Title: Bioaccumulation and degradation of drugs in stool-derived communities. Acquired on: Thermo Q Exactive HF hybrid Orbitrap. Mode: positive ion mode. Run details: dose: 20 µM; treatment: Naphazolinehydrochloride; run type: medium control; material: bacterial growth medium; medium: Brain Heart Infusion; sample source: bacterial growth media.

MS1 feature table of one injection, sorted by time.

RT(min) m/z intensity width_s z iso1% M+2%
0.34 98.972 4.3e5 2 - - -
0.34 112.967 4.1e5 1 - - -
0.34 98.970 4.1e5 2 - - -
0.34 131.930 4.1e5 2 - - -
0.34 99.011 4.1e5 3 - - -
0.34 197.129 3.5e5 2 - - -
0.34 285.894 4.4e6 2 - - -
0.34 336.803 3.3e6 1 - - -
0.34 143.959 3.3e6 3 - - -
0.34 140.996 2.8e6 6 - - -
0.34 118.065 2.7e6 7 - - -
0.34 505.750 1.9e6 2 1 27 -
0.34 364.798 1.8e6 2 - - -
0.34 223.988 1.7e6 7 - - -
0.34 303.904 1.7e6 2 - - -
0.34 72.938 1.7e6 1 - - -
0.34 128.951 1.3e6 3 - - -
0.34 145.954 1.2e6 2 - - -
0.34 161.970 1.2e6 1 - - -
0.34 313.144 1.2e6 4 - - -
0.34 107.071 1.1e6 13 - - -
0.34 327.918 1.0e6 3 - - -
0.34 199.189 9.7e5 14 - - -
0.34 357.824 9.6e5 2 - - -
0.34 291.885 8.9e5 2 - - -
0.34 130.967 8.4e5 2 - - -
0.34 171.149 8.3e5 13 - - -
0.34 334.808 6.7e5 2 - - -
0.34 114.964 6.2e5 2 - - -
0.34 141.954 5.9e5 4 - - -
0.34 304.902 5.7e5 2 - - -
0.34 147.977 5.5e5 1 - - -
0.34 209.946 5.4e5 4 - - -
0.34 96.962 5.2e5 4 - - -
0.34 98.962 5.2e5 3 - - -
0.34 362.803 4.9e5 1 - - -
0.34 160.970 4.7e5 1 - - -
0.34 118.943 4.3e5 1 - - -
0.34 313.929 4.1e5 3 - - -
0.34 112.956 4.1e5 2 - - -
0.34 503.754 4.0e5 2 - - -
0.34 327.008 3.8e5 4 - - -
0.34 210.058 3.7e5 4 - - -
0.34 96.972 3.3e5 4 - - -
0.35 181.988 2.3e6 7 - - -
0.35 141.983 1.8e6 6 - - -
0.35 125.071 1.7e6 3 - - -
0.35 405.824 1.6e6 3 1 19 -
0.35 180.159 1.6e6 13 - - -
0.35 142.991 1.1e6 3 - - -
0.35 188.979 1.0e6 6 - - -
0.35 107.518 7.7e5 2 - - -
0.35 377.829 6.8e5 2 - - -
0.35 177.980 6.8e5 3 - - -
0.35 360.821 4.6e5 2 - - -
0.35 125.972 4.2e5 5 - - -
0.36 326.920 3.0e6 3 - - -
0.36 536.166 1.2e6 2 - - -
0.36 692.346 1.1e6 1 - - -
0.36 708.512 1.0e6 3 1 49 -
0.36 680.481 1.0e6 1 1 36 -
0.36 332.911 1.0e6 3 - - -
0.36 129.959 8.1e5 7 - - -
0.36 663.453 5.9e5 1 - - -
0.36 694.343 5.8e5 1 - - -
0.36 207.124 5.5e5 3 - - -
0.36 400.845 5.1e5 2 - - -
0.36 610.184 3.8e5 1 - - -
0.36 152.995 3.6e5 6 - - -
0.36 403.233 1.5e6 2 - - -
0.36 448.291 1.3e6 2 - - -
0.36 110.522 1.3e6 2 - - -
0.36 433.819 8.6e5 3 - - -
0.36 355.876 5.4e5 2 - - -
0.36 279.159 5.2e5 3 - - -
0.36 475.310 4.5e5 2 - - -
0.36 137.988 3.6e5 6 - - -
0.36 419.316 3.5e5 4 - - -
0.37 166.098 1.6e6 3 - - -
0.37 488.194 1.5e6 2 - - -
0.38 222.170 3.5e6 2 - - -
0.38 86.097 3.4e6 5 1 7 -
0.38 605.392 1.7e6 2 1 50 -
0.38 194.154 1.7e6 14 - - -
0.38 358.201 1.5e6 2 - - -
0.38 477.365 1.5e6 2 - - -
0.38 226.012 1.2e6 6 - - -
0.38 219.196 9.6e5 2 - - -
0.38 236.222 9.2e5 2 - - -
0.38 207.138 8.0e5 2 - - -
0.38 137.000 7.6e5 6 - - -
0.38 135.081 5.7e5 3 - - -
0.38 202.123 5.4e5 13 - - -
0.38 537.536 4.6e5 2 - - -
0.38 218.154 4.0e5 4 - - -
0.38 160.964 3.8e5 3 - - -
0.38 325.201 3.4e5 2 - - -
0.38 177.112 4.4e6 2 - - -
0.38 351.235 4.0e6 2 1 21 -
0.38 338.342 2.8e6 2 1 25 -
0.38 194.139 1.5e6 1 - - -
0.38 158.154 7.2e5 4 - - -
0.38 220.170 4.9e5 3 - - -
0.38 188.128 4.8e5 2 - - -
0.38 602.428 4.3e5 2 - - -
0.38 206.118 3.9e5 2 - - -
0.39 559.166 3.9e6 2 1 34 -
0.39 600.192 3.7e6 2 1 34 24
0.39 179.154 2.3e6 2 - - -
0.39 454.262 2.3e6 2 - - -
0.39 213.139 1.9e6 2 - - -
0.39 500.268 1.8e6 2 - - -
0.39 239.128 1.2e6 2 - - -
0.39 380.337 7.0e5 2 - - -
0.39 163.075 6.6e5 2 - - -
0.39 393.220 5.5e5 2 - - -
0.39 191.164 4.9e5 3 - - -
0.39 421.251 4.9e5 2 - - -
0.39 639.271 4.1e5 2 - - -
0.40 211.087 4.6e6 2 - - -
0.40 331.285 4.3e6 2 1 19 -
0.40 234.132 2.9e6 2 - - -
0.40 172.956 2.9e6 2 - - -
0.40 359.316 2.4e6 2 - - -
0.40 130.050 2.1e6 2 - - -
0.40 250.165 1.7e6 2 - - -
0.40 217.107 1.7e6 2 - - -
0.40 592.390 1.6e6 2 - - -
0.40 135.092 1.6e6 3 - - -
0.40 248.148 1.4e6 2 - - -
0.40 188.001 1.1e6 2 - - -
0.40 369.246 1.0e6 2 - - -
0.40 313.274 1.0e6 2 - - -
0.40 376.342 9.1e5 2 - - -
0.40 178.123 8.4e5 2 - - -
0.40 175.119 8.0e5 5 - - -
0.40 174.953 7.4e5 2 - - -
0.40 381.298 7.1e5 2 - - -
0.40 199.975 6.1e5 2 - - -
0.40 213.983 5.6e5 1 - - -
0.40 341.305 4.0e5 2 - - -
0.40 424.363 3.7e5 2 - - -
0.40 572.161 4.6e6 2 1 28 24
0.40 531.134 4.1e6 2 1 29 17
0.40 355.285 3.6e6 2 - - -
0.40 373.295 3.1e6 2 - - -
0.40 426.230 1.8e6 2 - - -
0.40 222.185 1.8e6 3 - - -
0.40 348.311 1.5e6 2 - - -
0.40 472.236 1.5e6 2 - - -
0.40 151.123 9.5e5 2 - - -
0.40 64.016 7.1e5 4 - - -
0.40 147.113 7.0e5 6 - - -
0.40 290.187 3.7e5 2 - - -
0.40 180.022 3.5e5 6 - - -
0.41 460.270 3.9e6 1 - - -
0.41 345.264 3.9e6 2 - - -
0.41 395.277 3.0e6 1 - - -
0.41 311.185 2.0e6 2 - - -
0.41 207.159 1.7e6 2 - - -
0.41 401.240 1.2e6 1 - - -
0.41 150.091 1.0e6 3 - - -
0.41 306.218 9.6e5 2 - - -
0.41 262.074 8.5e5 2 - - -
0.41 186.149 5.5e5 3 - - -
0.41 148.060 5.0e5 9 - - -
0.41 176.107 3.8e5 2 - - -
0.41 95.086 3.7e5 4 - - -
0.42 73.065 3.2e6 2 - - -
0.42 151.075 1.9e6 2 - - -
0.42 229.134 1.6e6 2 - - -
0.42 146.060 1.4e6 1 - - -
0.42 228.196 1.2e6 2 - - -
0.42 164.107 1.2e6 3 - - -
0.42 194.118 1.2e6 3 - - -
0.42 209.165 1.1e6 2 - - -
0.42 169.977 1.1e6 7 - - -
0.42 236.128 1.1e6 2 - - -
0.42 251.185 9.8e5 4 - - -
0.42 133.065 8.2e5 2 - - -
0.42 148.076 6.8e5 2 - - -
0.42 116.107 6.7e5 3 - - -
0.42 162.091 6.0e5 3 - - -
0.42 240.123 5.8e5 2 - - -
0.42 308.197 5.4e5 3 - - -
0.42 246.113 4.6e5 2 - - -
0.42 238.144 4.6e5 2 - - -
0.42 91.055 4.5e5 3 - - -
0.42 185.092 4.2e5 5 - - -
0.42 227.175 4.1e6 1 - - -
0.42 181.134 3.8e6 2 - - -
0.42 111.021 3.3e6 3 - - -
0.42 210.113 3.0e6 3 - - -
0.42 116.144 2.9e6 2 - - -
0.42 207.186 2.9e6 1 - - -
0.42 138.091 2.9e6 2 - - -
0.42 430.201 2.7e6 2 - - -
0.42 224.012 2.7e6 6 - - -
0.42 393.122 2.7e6 2 - - -
0.42 170.118 2.2e6 1 - - -
